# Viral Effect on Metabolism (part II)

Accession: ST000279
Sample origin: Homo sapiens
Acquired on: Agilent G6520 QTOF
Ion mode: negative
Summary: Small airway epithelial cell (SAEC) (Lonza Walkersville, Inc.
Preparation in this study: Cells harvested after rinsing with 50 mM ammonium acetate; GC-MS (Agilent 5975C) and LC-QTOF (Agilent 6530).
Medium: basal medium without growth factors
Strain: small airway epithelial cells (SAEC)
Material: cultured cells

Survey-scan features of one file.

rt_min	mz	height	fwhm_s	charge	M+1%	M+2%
9.99	530.963	9.9e2	36	-	-	-
10.00	194.938	1.5e3	22	-	-	-
10.00	459.303	8.2e2	13	-	-	-
10.00	391.238	8.0e2	11	-	-	-
10.00	475.298	7.7e2	58	-	-	-
10.02	220.887	9.0e2	39	-	-	-
10.02	608.378	8.0e2	8	-	-	-
10.02	361.186	7.6e2	16	-	-	-
10.04	263.101	7.8e2	13	-	-	-
10.07	194.058	7.6e2	5	-	-	-
10.07	564.342	7.6e2	31	-	-	-
10.09	248.049	1.6e3	40	-	-	-
10.09	276.048	9.4e2	10	-	-	-
10.09	609.357	7.9e2	18	-	-	-
10.09	470.247	7.9e2	16	-	-	-
10.10	261.126	7.7e2	16	-	-	-
10.12	418.248	9.3e2	24	-	-	-
10.12	449.290	8.3e2	8	-	-	-
10.14	174.956	1.3e3	90	-	-	-
10.14	351.093	1.1e3	106	-	-	-
10.14	388.130	7.5e2	10	-	-	-
10.15	459.310	9.3e2	24	-	-	-
10.15	176.928	8.7e2	19	-	-	-
10.17	194.059	8.3e2	7	-	-	-
10.17	487.276	8.0e2	9	-	-	-
10.17	263.106	7.5e2	7	-	-	-
10.19	156.952	1.2e3	64	-	-	-
10.19	291.102	9.0e2	11	-	-	-
10.19	217.004	7.7e2	33	-	-	-
10.20	414.252	1.4e3	133	1	36	-
10.20	199.168	1.2e3	9	-	-	-
10.20	582.366	9.0e2	39	-	-	-
10.22	317.095	9.7e2	16	-	-	-
10.24	155.947	1.0e3	127	-	-	-
10.24	449.283	9.1e2	54	-	-	-
10.24	138.019	8.4e2	35	-	-	-
10.24	145.032	8.4e2	15	-	-	-
10.24	463.288	8.2e2	25	-	-	-
10.24	530.964	8.1e2	19	-	-	-
10.24	325.181	7.6e2	16	-	-	-
10.25	470.251	9.2e2	27	-	-	-
10.25	334.144	8.4e2	71	-	-	-
10.27	271.017	1.0e3	8	-	-	-
10.29	304.169	9.6e2	38	-	-	-
10.29	316.062	8.8e2	89	-	-	-
10.29	276.052	8.6e2	18	-	-	-
10.30	263.041	1.2e3	11	-	-	-
10.30	448.264	1.1e3	51	-	-	-
10.30	605.994	9.9e2	11	-	-	-
10.30	608.385	8.6e2	21	-	-	-
10.30	311.169	7.6e2	17	-	-	-
10.32	225.079	1.7e3	37	-	-	-
10.32	257.046	1.6e3	94	-	-	-
10.32	185.156	9.0e2	23	-	-	-
10.32	318.148	8.8e2	28	-	-	-
10.34	344.980	1.2e3	13	-	-	-
10.34	352.857	9.2e2	34	-	-	-
10.35	265.149	9.0e2	12	-	-	-
10.37	461.284	1.0e3	7	-	-	-
10.39	365.261	1.5e3	10	-	-	-
10.40	205.054	1.6e3	48	-	-	-
10.40	257.049	1.1e3	4	-	-	-
10.40	119.136	1.1e3	115	-	-	-
10.40	271.010	1.0e3	20	-	-	-
10.40	269.247	9.3e2	75	-	-	-
10.40	261.125	8.7e2	9	-	-	-
10.40	489.289	8.4e2	42	-	-	-
10.42	609.357	8.5e2	36	-	-	-
10.44	194.057	8.2e2	11	-	-	-
10.45	434.290	1.2e3	34	-	-	-
10.45	263.044	1.0e3	22	-	-	-
10.47	232.922	1.5e3	23	-	-	-
10.47	275.105	1.4e3	37	-	-	-
10.47	473.280	1.0e3	23	-	-	-
10.47	325.186	8.6e2	16	-	-	-
10.49	194.939	1.7e3	33	-	-	-
10.49	234.048	1.3e3	41	-	-	-
10.50	497.282	8.4e2	25	-	-	-
10.52	132.996	1.0e3	131	-	-	-
10.52	275.218	1.0e3	29	-	-	-
10.52	361.190	8.5e2	51	-	-	-
10.52	435.281	7.8e2	18	-	-	-
10.54	418.251	9.9e2	18	-	-	-
10.55	261.054	1.2e3	10	-	-	-
10.57	388.134	1.1e3	32	-	-	-
10.57	390.253	9.5e2	8	-	-	-
10.57	461.290	9.5e2	96	-	-	-
10.57	388.814	9.1e2	83	-	-	-
10.57	265.148	7.7e2	11	-	-	-
10.59	287.098	8.8e2	6	-	-	-
10.60	327.014	1.0e3	50	-	-	-
10.62	253.069	1.6e3	45	-	-	-
10.62	434.287	1.2e3	10	-	-	-
10.62	276.047	1.1e3	11	-	-	-
10.62	386.818	8.7e2	79	-	-	-
10.65	276.050	1.0e3	18	-	-	-
10.65	248.052	1.0e3	11	-	-	-
10.65	156.986	8.3e2	36	-	-	-
10.67	192.069	1.5e3	131	-	-	-
10.67	234.999	8.4e2	55	-	-	-
